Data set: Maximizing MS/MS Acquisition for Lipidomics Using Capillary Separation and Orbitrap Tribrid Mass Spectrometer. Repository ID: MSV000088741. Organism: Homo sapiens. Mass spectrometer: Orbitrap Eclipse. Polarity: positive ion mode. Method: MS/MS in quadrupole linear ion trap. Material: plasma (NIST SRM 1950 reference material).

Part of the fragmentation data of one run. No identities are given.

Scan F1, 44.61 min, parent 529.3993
mz: 85.040 86.108 103.110 183.991 411.194 511.472
Relative: 5 6 21 100 6 29

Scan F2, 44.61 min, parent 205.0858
mz: 54.927 56.937 81.083 87.868 93.053 96.943 100.951 104.986 116.954 122.027 124.089 133.001 135.171 145.915 149.111 150.006 160.009 161.992 164.107 165.082 177.927 188.084
Relative: 20 20 25 45 22 15 17 19 15 31 26 37 32 18 50 100 22 18 28 34 90 65

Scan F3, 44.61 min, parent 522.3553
mz: 73.079 80.965 86.065 88.063 91.052 102.104 104.139 149.060 184.059 221.227 299.141 300.088 300.923 358.924 362.117 392.037 405.106 419.701 428.966 433.230 504.142 504.512
Relative: 6 6 12 7 5 8 82 6 100 7 5 6 8 20 6 5 5 8 5 9 21 8

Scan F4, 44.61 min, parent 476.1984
mz: 88.049 123.148 142.129 149.044 150.157 167.054 202.142 225.111 226.951 239.055 240.012 241.099 284.095 298.103 300.241 301.106 301.858 302.317 356.193 370.899 372.205 426.746
Relative: 29 9 100 12 10 10 9 29 16 14 40 10 11 9 16 16 10 13 9 9 24 10

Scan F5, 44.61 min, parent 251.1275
mz: 56.920 68.961 83.016 95.104 98.921 105.006 108.997 120.112 120.977 123.054 133.093 134.995 145.124 147.135 149.048 153.017 163.015 174.995 191.054 195.025 205.202 232.978
Relative: 54 9 9 35 100 9 9 47 8 8 11 12 8 8 91 27 17 19 13 8 11 38

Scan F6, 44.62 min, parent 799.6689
mz: 85.990 88.043 142.053 184.047 285.179 543.411 781.884
Relative: 3 6 43 100 3 6 4

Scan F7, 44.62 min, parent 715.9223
mz: 356.821 371.725 384.770 398.836 399.796 400.849 425.718 426.817 441.821 468.833 483.873 495.712 510.972 514.840 515.851 521.825 542.922 564.002 564.917 578.985 591.922 606.028
Relative: 42 10 83 11 33 19 10 87 41 80 36 12 100 44 12 10 37 20 23 66 26 50

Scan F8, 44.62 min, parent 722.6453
mz: 74.011 82.929 97.110 99.973 146.946 184.026 186.065 274.036 283.094 361.124 413.143 489.446 493.791 495.255 504.266 525.320 539.612 597.566 598.572 607.379 623.894 704.320
Relative: 100 11 14 10 22 11 17 11 16 21 10 11 14 36 11 22 11 10 50 16 11 10

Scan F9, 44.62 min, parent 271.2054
mz: 54.946 56.969 68.997 71.010 81.012 88.018 95.099 97.050 99.047 100.008 109.025 121.038 122.909 130.070 142.063 155.033 159.151 161.079 173.067 201.237 215.237 229.013
Relative: 40 37 40 37 26 48 21 22 25 24 22 21 22 31 100 19 27 23 26 20 21 46

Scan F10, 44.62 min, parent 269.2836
mz: 56.941 68.986 81.089 99.081 213.077
Relative: 7 5 3 100 3

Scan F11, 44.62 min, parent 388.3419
mz: 56.987 71.105 73.001 73.983 88.964 91.024 101.034 111.085 129.045 147.003 148.957 223.185 224.091 224.990 225.960 227.000 227.976 240.966 285.102 298.976 328.173 355.021
Relative: 11 16 6 3 3 6 27 44 100 41 4 3 3 4 4 6 7 5 7 4 3 11

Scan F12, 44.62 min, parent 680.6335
mz: 82.933 312.282 360.839 369.185 383.147 436.272 455.005 495.118 495.492 514.896 530.017 530.664 551.285 556.913 557.545 606.459 607.528 645.782 662.505 663.128 663.455 664.132
Relative: 10 78 14 15 7 7 6 37 33 11 11 7 100 17 8 8 72 7 41 11 50 6

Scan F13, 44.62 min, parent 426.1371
mz: 88.082 99.977 101.054 228.935 355.698 357.741 370.070 384.018 408.333 409.364
Relative: 4 4 13 15 100 4 6 10 5 4

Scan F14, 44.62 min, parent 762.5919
mz: 184.036 185.083 186.020
Relative: 100 24 14

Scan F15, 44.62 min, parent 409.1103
mz: 57.008 71.063 80.989 83.052 84.927 100.054 101.016 121.126 135.024 158.927 187.046 213.105 228.853 229.186 239.009 270.945 321.322 352.770 372.884 373.454 382.655 391.053
Relative: 69 35 49 48 46 31 42 38 37 24 26 32 83 83 28 100 27 74 28 26 28 27

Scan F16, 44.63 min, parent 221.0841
mz: 44.981 56.953 73.077 75.004 91.089 92.088 93.108 95.018 109.102 120.975 148.941 162.995 177.049 181.123 208.991
Relative: 3 6 19 8 15 4 9 4 4 5 100 4 7 5 4

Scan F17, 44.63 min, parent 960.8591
mz: 85.093 100.014 102.115 103.064 121.915 150.858 282.982 320.372 555.719 605.389 621.453 622.690 631.684 645.957 671.437 691.511 731.582 743.850 875.546 886.420 925.814 943.704
Relative: 18 20 100 4 3 4 6 5 4 3 4 4 4 7 4 8 3 8 3 4 11 8

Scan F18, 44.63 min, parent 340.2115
mz: 56.934 68.969 83.040 88.056 95.039 97.093 100.044 102.044 109.119 111.059 123.114 165.002 182.216 193.064 209.107 210.131 213.168 220.981 227.153 249.205 267.096 277.087
Relative: 100 38 27 28 33 25 50 23 23 27 22 39 52 33 31 43 65 26 44 81 28 30

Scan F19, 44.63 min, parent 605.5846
mz: 67.042 69.088 71.026 81.088 83.080 85.068 95.031 97.036 109.121 111.107 123.141 135.174 137.080 149.125 151.119 247.220 265.274 267.261 293.234 299.217 346.370 570.617
Relative: 32 39 46 68 64 41 100 65 62 28 33 27 13 15 11 11 47 26 13 12 16 12

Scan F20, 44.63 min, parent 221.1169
mz: 57.022 58.023 72.918 74.003 75.030 87.013 88.090 91.066 91.943 93.061 95.004 120.894 134.159 137.154 138.099 142.832 162.193 166.015 176.100 179.193 180.153 204.086
Relative: 9 5 89 49 7 9 8 100 64 3 5 3 4 4 8 4 7 14 6 5 13 4

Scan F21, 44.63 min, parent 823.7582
mz: 81.103 95.041 109.057 125.166 184.074 185.059 290.011 487.920 511.423 523.500 524.516 549.651 550.559 551.667 552.505 564.642 577.388 578.549 640.438 640.845 743.473 764.869
Relative: 14 7 8 10 100 16 8 9 9 59 42 50 100 7 33 14 27 27 21 25 7 15

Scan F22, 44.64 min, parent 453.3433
mz: 70.934 83.109 84.912 95.055 100.027 109.107 111.119 123.035 159.058 175.039 205.133 209.172 210.173 226.067 227.103 336.259 355.891 389.763 397.213 411.114 417.492 435.440
Relative: 7 8 7 18 8 12 6 10 6 5 7 20 38 10 10 14 8 9 6 10 5 100

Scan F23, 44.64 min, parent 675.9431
mz: 135.129 147.093 161.104 189.182 233.183 243.227 259.129 355.731 369.446 382.779 383.788 397.796 398.714 399.712 426.059 440.714 467.884 482.856 509.874 524.912 551.959 583.857
Relative: 9 11 13 5 5 6 6 13 100 6 27 5 13 9 11 14 30 16 35 26 47 5

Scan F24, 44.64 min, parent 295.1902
mz: 56.994 73.022 91.002 221.067 225.023 226.997
Relative: 12 21 22 4 100 16

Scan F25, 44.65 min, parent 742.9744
mz: 85.966 184.081 264.252 383.753 425.788 426.918 445.064 453.838 467.813 468.841 494.746 495.844 510.006 510.882 536.979 537.877 538.348 542.848 577.493 619.622 620.008 700.849
Relative: 12 68 15 23 19 14 14 44 15 28 15 59 14 46 12 100 14 13 14 43 74 34

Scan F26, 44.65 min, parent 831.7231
mz: 109.124 135.127 147.002 149.073 151.049 165.024 175.020 177.111 184.034 191.145 205.125 219.163 299.074 355.138 400.318 401.320 415.404 524.535 571.546 572.671 648.479 831.734
Relative: 6 8 6 7 93 5 12 15 13 25 17 7 7 7 21 17 100 5 20 12 14 75

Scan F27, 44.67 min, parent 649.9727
mz: 353.889 381.332 381.850 397.359 423.915 426.225 438.901 465.706 466.088 470.719 480.857 481.906 483.780 507.938 523.044 525.227 525.927 550.056 550.483 581.807 582.117 631.525
Relative: 45 22 27 22 18 19 16 45 51 20 27 17 19 85 44 19 22 100 17 26 25 18

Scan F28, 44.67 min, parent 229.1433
mz: 55.013 57.024 69.099 72.989 83.054 88.062 95.096 97.072 100.137 101.028 104.987 114.017 115.066 142.006 151.070
Relative: 13 8 25 3 4 15 4 4 100 3 4 17 11 5 7

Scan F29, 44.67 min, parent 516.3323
mz: 85.078 88.060 102.115 119.103 135.060 155.120 327.176 355.222 415.096 499.375
Relative: 7 13 100 28 4 3 6 15 3 3

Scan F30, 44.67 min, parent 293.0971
mz: 57.023 58.993 73.883 81.005 83.046 95.096 101.055 106.943 109.084 121.066 123.105 125.067 134.905 148.995 181.047 197.165 229.276 233.125 237.054 251.263 257.179 275.141
Relative: 15 17 6 6 6 9 100 5 9 5 97 7 7 22 5 14 6 7 8 4 8 10

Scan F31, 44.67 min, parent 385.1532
mz: 73.002 74.034 90.998 149.091 167.002 169.009 220.959 221.871 222.910 225.012 225.765 226.123 227.023 228.919 239.189 240.044 241.072 297.141 298.131 299.200 301.139 358.705
Relative: 31 15 20 34 29 14 27 17 21 93 19 32 100 29 38 19 55 21 16 15 34 47

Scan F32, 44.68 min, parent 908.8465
mz: 81.066 95.012 109.110 135.115 266.237 306.034 341.220 579.518 580.598 581.580 604.542 605.471 606.485 606.917 607.600 608.656 609.598 626.595 633.664 634.744 635.403 635.745
Relative: 15 17 9 15 13 17 11 29 23 11 14 31 74 12 100 87 49 9 13 20 19 17

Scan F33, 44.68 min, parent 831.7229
mz: 80.984 95.061 135.166 146.945 175.106 184.031 225.134 299.129 300.178 400.407 523.447 524.414 549.394 550.562 551.569 564.365 570.532 570.898 571.588 574.714 647.570 771.508
Relative: 7 9 17 9 50 37 8 11 7 100 22 36 13 6 14 13 39 24 87 6 34 11

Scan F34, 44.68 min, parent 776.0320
mz: 356.723 384.796 399.773 400.697 426.839 441.833 468.846 483.889 495.861 511.015 514.809 515.755 526.832 542.748 543.082 551.933 552.963 564.786 578.917 591.939 606.035 715.945
Relative: 23 41 13 16 45 26 67 39 12 100 48 10 11 27 29 11 12 11 49 21 45 52

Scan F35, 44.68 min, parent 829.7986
mz: 81.073 111.066 183.992 225.234 299.231 523.495 550.364 563.356 563.708 570.151 570.590 646.564
Relative: 4 3 15 5 5 36 3 5 4 3 100 4

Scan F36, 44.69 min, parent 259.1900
mz: 55.028 56.921 69.048 95.086 99.003 101.044 105.046 106.996 109.036 111.006 119.048 121.062 123.089 128.989 133.038 147.097 149.122 161.049 175.000 199.065 217.135 231.015
Relative: 32 43 24 65 42 25 47 21 29 87 65 39 69 36 39 100 22 40 48 22 63 22

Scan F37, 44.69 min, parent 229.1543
mz: 54.939 56.990 68.992 72.972 82.959 88.065 94.999 100.094 104.934 108.005 114.064 115.093 147.088 151.000
Relative: 9 4 17 4 6 12 4 100 3 6 15 7 3 5

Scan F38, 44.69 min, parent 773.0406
mz: 221.026 225.110 239.034 240.158 295.095 299.111 354.107 355.078 369.289 369.948 381.952 423.886 465.727 480.776 507.961 512.095 523.005 539.853 575.900 576.289 602.991 712.944
Relative: 42 58 71 26 39 52 22 31 31 28 28 42 56 20 100 41 21 43 55 21 32 60

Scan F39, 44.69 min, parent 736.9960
mz: 88.108 356.673 384.877 397.740 411.775 427.030 427.523 441.742 455.848 468.879 469.870 495.658 510.916 515.026 525.821 537.956 540.141 552.963 616.698 619.980 658.971 718.838
Relative: 34 17 52 21 15 45 32 18 26 49 30 17 51 29 28 41 17 96 40 96 100 20

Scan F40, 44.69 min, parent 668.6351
mz: 72.053 83.017 96.986 106.967 109.060 119.142 146.991 150.128 163.092 175.184 189.033 221.049 259.243 261.060 369.336 370.285 371.306 380.810 397.257 421.338 468.713 653.192
Relative: 10 14 11 10 22 15 11 13 10 20 11 11 11 15 13 100 79 12 18 10 11 9

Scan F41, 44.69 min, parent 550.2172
mz: 148.953 221.047 222.080 223.204 225.005 226.145 226.932 239.072 240.125 240.985 356.970 372.029 383.657 384.773 426.886 468.914 510.969
Relative: 3 7 5 3 4 4 3 10 7 10 13 6 4 100 60 36 17

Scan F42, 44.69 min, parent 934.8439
mz: 74.920 81.079 83.052 99.059 100.110 102.024 109.127 184.041 305.979 511.978 549.088 597.341 603.506 605.814 606.942 625.119 625.543 629.463 631.527 651.521 653.586 661.800
Relative: 26 16 15 11 14 23 10 13 11 11 12 15 24 11 12 13 100 20 76 13 99 19

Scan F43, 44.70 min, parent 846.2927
mz: 149.050 166.882 184.060 221.062 225.089 226.914 238.953 280.979 286.115 295.086 298.898 299.305 355.028 369.143 419.206 426.992 549.310 549.698 573.353 577.446 601.515 604.111
Relative: 36 16 9 100 99 10 87 18 37 54 37 12 14 31 9 11 10 15 25 14 24 12

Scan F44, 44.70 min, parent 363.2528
mz: 56.978 70.984 85.051 89.068 95.018 102.137 149.002 177.025 193.136 195.082 202.178 217.102 251.022 302.897 318.037
Relative: 39 4 4 3 8 11 100 3 3 4 5 4 13 3 6

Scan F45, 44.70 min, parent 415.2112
mz: 57.012 71.037 72.907 74.045 91.026 102.047 111.091 119.055 120.103 128.984 147.094 216.098 345.031 345.902 346.397
Relative: 4 9 7 11 8 6 5 100 60 6 5 5 4 14 4

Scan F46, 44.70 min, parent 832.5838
mz: 70.980 73.024 85.970 147.059 150.886 152.097 177.229 184.102 191.223 205.063 221.164 224.905 285.175 299.039 354.971 414.989 415.440 416.486 547.434 649.607 650.499 773.481
Relative: 7 7 12 20 62 10 11 83 12 17 6 9 8 12 52 12 32 28 6 100 6 34

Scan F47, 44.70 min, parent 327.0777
mz: 56.935 72.940 85.101 87.998 91.102 98.993 99.985 109.047 137.027 221.078 225.134 226.888 227.990 229.841 230.189 233.847 234.246 239.103 295.140 310.076
Relative: 8 10 6 4 10 18 4 4 4 74 23 8 5 3 4 7 4 100 3 4

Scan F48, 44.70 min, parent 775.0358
mz: 314.264 315.269 355.870 383.685 424.849 425.772 440.808 466.808 467.918 471.770 483.034 509.922 513.875 514.797 524.930 525.956 541.891 552.061 564.016 577.986 605.017 714.971
Relative: 57 100 16 24 9 45 16 10 40 11 13 77 39 10 13 21 47 9 9 32 39 48

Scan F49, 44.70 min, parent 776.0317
mz: 358.853 386.991 401.840 428.899 443.894 469.723 470.857 485.776 511.934 512.975 515.764 516.825 529.019 543.771 544.947 553.875 555.026 581.040 593.869 607.889 608.233 717.972
Relative: 14 33 14 42 28 16 51 16 15 100 16 35 15 27 50 12 12 34 15 26 16 54

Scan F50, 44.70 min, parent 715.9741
mz: 356.730 384.747 399.697 400.701 425.798 426.890 440.828 441.744 467.923 468.899 483.904 494.887 495.890 510.917 514.813 521.988 542.915 563.998 564.995 578.942 592.003 606.030
Relative: 45 96 33 19 12 96 13 46 17 93 39 10 14 100 44 18 44 11 19 72 25 52

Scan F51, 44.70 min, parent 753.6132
mz: 86.054 184.015 185.058 186.068 570.551
Relative: 4 100 27 12 8

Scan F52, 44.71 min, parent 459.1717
mz: 72.959 73.970 91.106 102.131 149.040 149.975 159.010 166.950 168.083 221.023 222.097 225.100 226.022 228.181 239.120 239.923 295.003 295.963 298.968 300.054 370.076 383.247
Relative: 31 19 31 25 100 51 83 59 33 53 52 98 83 15 65 60 16 19 52 75 30 90

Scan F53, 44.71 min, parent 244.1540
mz: 54.993 72.922 81.067 83.097 84.978 107.041 112.026 114.016 130.031 142.010 144.017 159.865 169.929 188.158 214.962 215.972 226.110
Relative: 80 22 3 100 3 3 6 10 3 5 3 16 4 7 3 8 3

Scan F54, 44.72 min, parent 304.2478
mz: 57.025 68.916 80.985 88.119 95.058 99.075 109.128 111.151 113.040 143.057 212.156 215.174 244.000 276.052 287.150 304.250
Relative: 6 41 4 6 3 15 5 100 20 5 4 4 7 4 3 26

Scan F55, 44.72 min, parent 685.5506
mz: 72.903 82.998 97.053 149.011 167.021 221.999 225.162 239.038 298.811 299.957 355.072 355.955 359.028 359.992 412.369 429.172 429.911 430.309 570.552 570.978 622.090 685.555
Relative: 4 6 5 10 4 4 11 5 4 4 9 9 12 12 4 4 8 7 100 15 5 40

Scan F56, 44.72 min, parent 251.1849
mz: 57.056 58.955 59.938 72.987 78.936 99.025 101.056 120.938 122.972 139.996 148.882 150.007 152.164 162.977 191.148 192.018 196.054 208.141 209.206 224.162 234.131 235.077
Relative: 48 100 37 12 9 20 31 11 10 15 31 31 10 10 9 12 44 14 16 37 42 84

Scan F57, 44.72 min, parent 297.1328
mz: 56.914 69.059 71.046 72.944 75.018 81.081 83.023 85.079 91.001 93.055 97.065 111.047 121.001 139.059 181.005 225.073 226.021 226.983 228.867 229.168 281.032 283.097
Relative: 34 21 10 22 8 15 11 8 20 13 12 12 14 7 8 31 15 100 11 9 12 21

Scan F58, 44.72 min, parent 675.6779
mz: 95.012 135.022 147.120 149.012 161.092 175.082 184.160 203.240 243.240 287.216 355.708 369.365 383.817 398.709 425.513 425.923 440.681 467.889 482.896 509.917 524.777 552.053
Relative: 4 8 11 4 10 4 10 4 5 5 6 100 15 6 5 9 4 16 5 13 8 18

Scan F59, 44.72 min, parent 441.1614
mz: 99.045 102.134 158.964 181.031 352.127 370.737 381.243 398.957
Relative: 100 5 8 4 39 7 10 6

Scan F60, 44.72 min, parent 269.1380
mz: 54.891 57.013 69.084 71.023 80.938 84.069 85.049 88.043 94.889 97.062 98.973 100.066 107.130 109.114 126.146 142.060 158.162 167.923 182.030 228.104 251.868 252.175
Relative: 48 45 10 28 7 7 9 8 7 7 100 53 11 11 10 7 27 9 8 21 9 9

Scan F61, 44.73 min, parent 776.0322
mz: 386.458 387.722 402.704 426.724 428.709 443.833 444.972 470.748 471.763 484.812 486.884 512.897 514.018 516.772 517.982 526.094 545.903 568.428 581.881 609.080 718.849 719.187
Relative: 43 62 36 52 65 53 45 75 52 36 54 97 83 35 58 48 100 35 62 54 60 62

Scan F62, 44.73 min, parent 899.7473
mz: 81.108 95.129 120.987 135.111 187.150 264.293 265.243 285.297 459.494 574.717 578.572 599.606 600.540 601.545 602.645 604.673 615.468 621.522 645.425 736.012 765.053 867.357
Relative: 32 22 11 12 23 19 11 15 13 14 33 34 96 20 100 18 12 11 12 20 13 13

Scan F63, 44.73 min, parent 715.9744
mz: 357.720 383.747 384.768 385.768 400.782 426.990 427.770 441.861 442.674 468.897 469.926 484.947 510.986 511.885 515.822 522.749 544.015 564.926 565.904 579.768 580.116 607.018
Relative: 34 17 37 63 43 32 63 27 48 30 55 49 20 100 47 22 24 19 30 50 38 55
